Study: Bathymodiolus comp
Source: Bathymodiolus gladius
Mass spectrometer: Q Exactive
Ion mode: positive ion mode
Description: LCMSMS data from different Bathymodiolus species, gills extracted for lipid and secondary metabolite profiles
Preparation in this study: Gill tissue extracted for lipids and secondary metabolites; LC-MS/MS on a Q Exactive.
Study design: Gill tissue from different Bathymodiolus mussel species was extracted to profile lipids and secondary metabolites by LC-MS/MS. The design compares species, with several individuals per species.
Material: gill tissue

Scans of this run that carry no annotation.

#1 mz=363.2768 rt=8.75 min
Ion m/z | abundance
:-: | :-:
57.071 | 2
69.070 | 3
97.102 | 3
102.055 | 2
217.160 | 3
246.978 | 2
253.077 | 3
261.946 | 4
266.248 | 100
267.251 | 4
268.879 | 3
279.054 | 3
297.063 | 22
302.224 | 87
303.229 | 10
327.300 | 2
336.805 | 10

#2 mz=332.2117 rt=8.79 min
Ion m/z | abundance
:-: | :-:
98.985 | 32
176.989 | 3
259.878 | 3
260.875 | 14
268.263 | 11
269.267 | 28
270.270 | 100
271.272 | 9
286.854 | 4
303.866 | 5
304.865 | 15
332.212 | 52

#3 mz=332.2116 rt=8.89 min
Ion m/z | abundance
:-: | :-:
98.985 | 33
176.989 | 4
259.878 | 3
260.875 | 13
268.264 | 12
269.267 | 28
270.270 | 100
271.272 | 9
286.854 | 4
303.867 | 5
304.864 | 15
332.212 | 51

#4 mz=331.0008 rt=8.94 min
Ion m/z | abundance
:-: | :-:
98.984 | 18
258.877 | 3
268.263 | 16
269.267 | 100
270.270 | 10
302.867 | 4

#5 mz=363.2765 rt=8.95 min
Ion m/z | abundance
:-: | :-:
57.071 | 3
59.050 | 3
90.977 | 2
102.055 | 3
266.219 | 3
266.248 | 100
267.251 | 7
271.086 | 3
272.872 | 2
279.053 | 6
279.956 | 2
297.064 | 16
302.224 | 85
303.227 | 8
336.804 | 9

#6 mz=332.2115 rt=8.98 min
Ion m/z | abundance
:-: | :-:
98.985 | 33
176.989 | 3
259.878 | 4
260.875 | 12
268.263 | 12
269.267 | 31
270.270 | 100
271.273 | 11
286.854 | 4
303.868 | 5
304.864 | 15
332.212 | 52

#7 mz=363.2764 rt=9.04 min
Ion m/z | abundance
:-: | :-:
59.050 | 3
66.960 | 14
102.055 | 3
253.076 | 3
261.945 | 3
266.248 | 100
267.251 | 8
271.086 | 3
272.874 | 2
279.053 | 7
297.064 | 23
302.189 | 3
302.224 | 85
303.227 | 6
336.804 | 9

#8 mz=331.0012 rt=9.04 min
Ion m/z | abundance
:-: | :-:
98.984 | 19
258.877 | 3
268.263 | 14
269.267 | 100
270.270 | 11
302.867 | 4

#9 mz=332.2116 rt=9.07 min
Ion m/z | abundance
:-: | :-:
98.984 | 31
176.989 | 3
259.878 | 4
260.875 | 11
268.263 | 11
269.267 | 29
270.270 | 100
271.273 | 10
286.853 | 4
303.867 | 4
304.864 | 14
332.212 | 52

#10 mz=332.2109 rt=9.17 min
Ion m/z | abundance
:-: | :-:
98.985 | 30
176.989 | 3
259.878 | 4
260.875 | 10
268.263 | 12
269.267 | 30
270.270 | 100
271.273 | 10
286.854 | 4
303.866 | 4
304.864 | 14
332.212 | 52

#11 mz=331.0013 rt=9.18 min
Ion m/z | abundance
:-: | :-:
98.985 | 17
258.877 | 3
268.263 | 15
269.267 | 100
270.270 | 10
302.867 | 3

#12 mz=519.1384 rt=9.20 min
Ion m/z | abundance
:-: | :-:
65.034 | 2
73.047 | 5
91.058 | 26
95.090 | 2
109.066 | 2
149.045 | 12
167.056 | 40
168.058 | 2
223.064 | 3
225.042 | 3
233.765 | 2
239.095 | 12
281.051 | 12
290.110 | 2
299.062 | 100
300.062 | 12
331.006 | 2
344.977 | 29
359.029 | 11
415.036 | 5
441.040 | 2
495.681 | 2

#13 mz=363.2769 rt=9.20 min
Ion m/z | abundance
:-: | :-:
59.050 | 3
67.003 | 16
90.977 | 3
102.055 | 2
253.075 | 8
261.946 | 8
266.248 | 98
267.252 | 9
271.085 | 3
272.873 | 3
279.053 | 4
279.956 | 2
285.947 | 3
297.064 | 23
302.224 | 100
303.230 | 3
327.300 | 3
336.803 | 10

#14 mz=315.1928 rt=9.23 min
Ion m/z | abundance
:-: | :-:
57.071 | 2
90.977 | 3
172.943 | 6
174.939 | 4
176.868 | 6
238.868 | 12
254.212 | 34
254.248 | 42
255.251 | 4
256.879 | 100
257.880 | 13
269.132 | 3
269.266 | 20
270.269 | 4
282.858 | 24
283.860 | 4
300.868 | 82
301.870 | 13
302.867 | 7

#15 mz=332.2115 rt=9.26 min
Ion m/z | abundance
:-: | :-:
98.985 | 30
176.988 | 2
259.878 | 4
260.875 | 11
268.263 | 11
269.267 | 26
270.270 | 100
271.272 | 10
286.854 | 5
303.867 | 5
304.865 | 13
332.212 | 51

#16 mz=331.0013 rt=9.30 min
Ion m/z | abundance
:-: | :-:
98.985 | 17
258.877 | 2
268.263 | 15
269.267 | 100
270.270 | 10
302.867 | 3

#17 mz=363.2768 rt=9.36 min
Ion m/z | abundance
:-: | :-:
57.071 | 2
58.921 | 2
59.050 | 4
90.977 | 2
102.055 | 2
155.059 | 2
253.075 | 3
261.946 | 3
266.248 | 100
267.250 | 4
271.086 | 4
272.874 | 2
279.053 | 8
279.956 | 4
297.063 | 23
301.259 | 2
302.224 | 99
303.228 | 9
315.074 | 3
327.299 | 3
328.882 | 2
335.153 | 2
336.803 | 10
352.850 | 3

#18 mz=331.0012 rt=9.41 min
Ion m/z | abundance
:-: | :-:
98.985 | 17
258.877 | 3
268.263 | 15
269.267 | 100
270.270 | 11
302.867 | 3

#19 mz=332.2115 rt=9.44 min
Ion m/z | abundance
:-: | :-:
98.985 | 31
176.990 | 3
259.879 | 4
260.875 | 12
268.263 | 13
269.267 | 32
270.270 | 100
271.273 | 11
286.854 | 5
303.868 | 5
304.864 | 14
332.212 | 52

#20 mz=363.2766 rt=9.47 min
Ion m/z | abundance
:-: | :-:
59.050 | 3
98.984 | 3
102.055 | 2
253.075 | 3
266.248 | 92
267.251 | 7
271.085 | 2
272.875 | 3
279.054 | 3
285.944 | 3
297.064 | 24
302.224 | 100
303.228 | 10
317.146 | 2
327.300 | 3
336.803 | 8

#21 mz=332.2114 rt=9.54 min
Ion m/z | abundance
:-: | :-:
98.985 | 32
176.989 | 3
259.876 | 4
260.874 | 12
268.263 | 11
269.267 | 28
270.270 | 100
271.272 | 10
286.854 | 4
303.867 | 4
304.864 | 15
332.212 | 49

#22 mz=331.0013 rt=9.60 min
Ion m/z | abundance
:-: | :-:
98.985 | 16
258.877 | 3
268.263 | 15
269.267 | 100
270.270 | 10
302.867 | 3

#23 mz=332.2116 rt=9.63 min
Ion m/z | abundance
:-: | :-:
98.985 | 27
176.989 | 2
242.864 | 2
258.878 | 2
259.878 | 4
260.875 | 13
268.263 | 12
269.267 | 26
270.270 | 100
271.273 | 10
286.854 | 5
303.866 | 5
304.864 | 15
332.212 | 48

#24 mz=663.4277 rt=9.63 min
Ion m/z | abundance
:-: | :-:
58.949 | 2
133.126 | 2
601.506 | 2
663.430 | 100

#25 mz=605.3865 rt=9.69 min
Ion m/z | abundance
:-: | :-:
55.047 | 1
59.895 | 1
66.882 | 11
66.886 | 2
86.043 | 1
245.956 | 1
448.954 | 1
510.909 | 1
605.386 | 100

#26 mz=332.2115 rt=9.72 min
Ion m/z | abundance
:-: | :-:
98.985 | 27
176.989 | 2
259.877 | 4
260.874 | 12
268.263 | 11
269.267 | 27
270.270 | 100
271.272 | 9
286.854 | 4
303.867 | 4
304.864 | 13
332.212 | 48

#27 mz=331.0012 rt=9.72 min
Ion m/z | abundance
:-: | :-:
98.985 | 18
258.877 | 3
268.263 | 14
269.267 | 100
270.270 | 11
302.866 | 3

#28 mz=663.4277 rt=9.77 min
Ion m/z | abundance
:-: | :-:
67.091 | 2
182.884 | 3
199.129 | 2
270.803 | 3
332.844 | 3
405.726 | 3
574.732 | 3
663.428 | 100

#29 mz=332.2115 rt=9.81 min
Ion m/z | abundance
:-: | :-:
98.984 | 30
176.989 | 3
259.877 | 4
260.875 | 14
268.263 | 12
269.267 | 28
270.270 | 100
271.272 | 10
286.854 | 3
303.867 | 5
304.864 | 15
332.212 | 46

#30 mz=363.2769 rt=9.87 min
Ion m/z | abundance
:-: | :-:
59.050 | 3
98.984 | 2
102.055 | 2
109.101 | 2
253.074 | 3
261.945 | 4
266.248 | 84
267.252 | 8
271.085 | 2
279.054 | 8
279.956 | 3
285.946 | 2
297.065 | 24
302.225 | 100
303.228 | 8
336.803 | 10
348.855 | 2

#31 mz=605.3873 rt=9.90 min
Ion m/z | abundance
:-: | :-:
66.885 | 10
66.889 | 2
81.035 | 1
83.963 | 1
87.947 | 1
101.046 | 1
114.884 | 1
219.800 | 1
594.212 | 1
605.387 | 100

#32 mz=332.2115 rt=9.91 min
Ion m/z | abundance
:-: | :-:
98.985 | 27
176.989 | 3
259.878 | 4
260.875 | 11
268.263 | 11
269.267 | 29
270.270 | 100
271.273 | 10
286.854 | 3
303.868 | 5
304.865 | 12
332.212 | 45

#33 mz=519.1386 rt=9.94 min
Ion m/z | abundance
:-: | :-:
59.061 | 4
73.047 | 3
91.058 | 31
114.050 | 3
149.045 | 18
167.055 | 47
211.167 | 2
221.082 | 3
223.064 | 3
225.044 | 5
239.095 | 14
281.051 | 12
299.062 | 100
300.063 | 10
338.801 | 3
344.976 | 27
359.029 | 11
415.036 | 3

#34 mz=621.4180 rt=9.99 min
Ion m/z | abundance
:-: | :-:
56.926 | 1
63.968 | 1
70.065 | 1
120.930 | 1
440.180 | 1
621.419 | 100

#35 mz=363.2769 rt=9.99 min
Ion m/z | abundance
:-: | :-:
59.050 | 2
90.977 | 3
99.044 | 2
117.015 | 2
266.248 | 91
267.252 | 8
271.087 | 4
272.874 | 3
279.055 | 7
297.065 | 26
300.364 | 2
302.224 | 100
303.230 | 3
336.804 | 12

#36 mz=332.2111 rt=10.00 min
Ion m/z | abundance
:-: | :-:
98.985 | 33
176.989 | 3
259.877 | 4
260.875 | 12
268.263 | 13
269.267 | 26
270.270 | 100
271.273 | 10
286.854 | 5
303.867 | 5
304.864 | 14
332.212 | 44

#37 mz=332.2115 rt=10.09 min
Ion m/z | abundance
:-: | :-:
98.985 | 27
176.989 | 3
259.878 | 4
260.875 | 12
268.263 | 10
269.267 | 27
270.270 | 100
271.273 | 11
286.853 | 4
303.867 | 4
304.865 | 14
332.212 | 44

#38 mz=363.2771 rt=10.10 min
Ion m/z | abundance
:-: | :-:
57.071 | 3
67.020 | 12
81.070 | 3
90.977 | 2
98.985 | 2
102.056 | 2
253.076 | 8
261.945 | 3
266.248 | 80
267.252 | 7
270.877 | 2
271.087 | 2
279.055 | 3
297.065 | 26
302.225 | 100
303.229 | 10
336.804 | 9

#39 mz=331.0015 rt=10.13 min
Ion m/z | abundance
:-: | :-:
98.985 | 14
258.877 | 2
268.263 | 15
269.267 | 100
270.270 | 11
302.867 | 3

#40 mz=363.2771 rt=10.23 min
Ion m/z | abundance
:-: | :-:
59.050 | 4
102.056 | 2
253.075 | 4
261.945 | 3
266.248 | 87
267.252 | 2
279.055 | 6
297.064 | 24
302.225 | 100
303.228 | 10
315.075 | 4
336.802 | 12

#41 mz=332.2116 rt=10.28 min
Ion m/z | abundance
:-: | :-:
98.985 | 24
259.879 | 4
260.875 | 10
268.263 | 10
269.267 | 27
270.270 | 100
271.273 | 9
286.854 | 4
303.867 | 4
304.865 | 13
332.212 | 43

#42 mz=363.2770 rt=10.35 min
Ion m/z | abundance
:-: | :-:
57.071 | 4
59.050 | 3
98.985 | 2
253.075 | 4
261.946 | 4
266.248 | 85
267.251 | 7
269.895 | 2
271.087 | 3
272.873 | 3
279.055 | 7
279.957 | 4
297.064 | 21
302.225 | 100
303.228 | 8
336.804 | 8
348.858 | 2

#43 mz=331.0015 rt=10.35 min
Ion m/z | abundance
:-: | :-:
98.985 | 15
258.877 | 3
268.264 | 14
269.267 | 100
270.270 | 10
302.867 | 3

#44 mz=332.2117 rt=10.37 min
Ion m/z | abundance
:-: | :-:
98.985 | 24
176.989 | 2
259.878 | 3
260.875 | 10
268.263 | 11
269.267 | 26
270.270 | 100
271.273 | 9
286.854 | 4
303.868 | 3
304.865 | 11
332.213 | 40

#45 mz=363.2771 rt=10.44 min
Ion m/z | abundance
:-: | :-:
59.050 | 4
253.075 | 4
261.944 | 3
266.248 | 79
267.253 | 3
271.085 | 3
272.874 | 2
279.054 | 6
285.945 | 2
297.064 | 25
302.224 | 100
303.229 | 8
336.802 | 10

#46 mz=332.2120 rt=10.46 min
Ion m/z | abundance
:-: | :-:
98.985 | 27
176.989 | 3
259.877 | 3
260.875 | 11
268.264 | 11
269.267 | 28
270.270 | 100
271.273 | 10
286.854 | 4
303.867 | 4
304.865 | 12
332.213 | 45

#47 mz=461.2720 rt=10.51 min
Ion m/z | abundance
:-: | :-:
91.058 | 2
147.878 | 1
359.027 | 6
371.242 | 2
381.195 | 7
389.249 | 3
436.298 | 1
461.270 | 100

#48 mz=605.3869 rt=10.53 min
Ion m/z | abundance
:-: | :-:
114.039 | 1
117.980 | 1
126.171 | 2
243.928 | 2
267.786 | 2
605.389 | 100

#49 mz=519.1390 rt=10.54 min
Ion m/z | abundance
:-: | :-:
73.047 | 3
89.060 | 2
91.058 | 28
102.063 | 2
149.045 | 16
167.056 | 43
201.236 | 3
208.803 | 3
223.063 | 5
225.043 | 4
239.095 | 11
281.050 | 11
299.062 | 100
300.063 | 13
344.976 | 20
359.028 | 11
415.036 | 4
429.290 | 3
447.292 | 5

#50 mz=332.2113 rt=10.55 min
Ion m/z | abundance
:-: | :-:
98.985 | 25
176.989 | 2
259.879 | 3
260.875 | 10
268.264 | 12
269.267 | 28
270.270 | 100
271.273 | 10
286.854 | 3
303.868 | 5
304.865 | 11
332.213 | 40

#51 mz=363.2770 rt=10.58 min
Ion m/z | abundance
:-: | :-:
59.050 | 3
253.076 | 3
261.946 | 3
266.248 | 78
267.251 | 6
272.876 | 2
279.054 | 4
279.958 | 3
297.065 | 21
302.224 | 100
303.229 | 7
315.077 | 2
336.804 | 10
